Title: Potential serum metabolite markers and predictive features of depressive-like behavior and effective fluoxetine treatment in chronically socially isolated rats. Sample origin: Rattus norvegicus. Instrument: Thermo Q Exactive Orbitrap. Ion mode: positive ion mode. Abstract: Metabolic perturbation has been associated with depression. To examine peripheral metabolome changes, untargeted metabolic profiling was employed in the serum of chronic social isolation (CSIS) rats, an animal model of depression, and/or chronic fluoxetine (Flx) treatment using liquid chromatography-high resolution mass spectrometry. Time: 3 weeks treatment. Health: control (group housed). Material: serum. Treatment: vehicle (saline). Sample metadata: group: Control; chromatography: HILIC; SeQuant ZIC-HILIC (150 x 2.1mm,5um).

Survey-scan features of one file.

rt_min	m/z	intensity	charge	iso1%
14.76	238.1148	3.0e4	-	-
14.76	142.1165	2.8e4	-	-
14.76	82.0651	2.8e4	-	-
14.76	228.0070	2.5e4	-	-
14.76	83.0446	2.4e4	-	-
14.82	260.1598	3.6e5	1	14
14.82	70.0651	2.0e5	-	-
14.82	266.1855	1.1e5	-	-
14.82	88.0504	4.3e4	-	-
14.82	224.0648	2.5e4	-	-
14.82	322.1863	2.2e4	-	-
14.87	158.1285	1.5e5	-	-
14.87	203.1579	7.5e4	-	-
14.87	226.1348	2.8e4	-	-
14.87	115.0538	2.2e4	-	-
14.87	388.3409	2.2e4	-	-
14.93	123.0401	3.6e5	-	-
14.93	247.1135	2.8e4	-	-
14.93	62.0431	2.2e4	-	-
14.98	884.7041	1.2e5	-	-
14.98	884.4532	1.0e5	2	82
14.98	404.1739	5.0e4	-	-
14.98	83.0806	4.1e4	-	-
15.04	192.0614	5.6e5	1	3
15.04	60.0558	4.1e5	-	-
15.04	217.1541	9.1e4	-	-
15.04	193.0620	5.2e4	-	-
15.04	259.1392	3.4e4	-	-
15.04	149.0707	3.1e4	-	-
15.09	165.0506	9.0e5	1	4
15.09	197.1028	8.1e5	1	8
15.09	90.0912	7.0e5	-	-
15.09	130.1588	4.8e5	-	-
15.09	164.0665	3.5e5	1	13
15.09	152.0357	3.1e5	1	12
15.09	219.0846	3.0e5	-	-
15.09	79.0289	2.6e5	-	-
15.09	211.1185	1.5e5	-	-
15.09	94.0449	1.4e5	-	-
15.09	206.1140	1.2e5	-	-
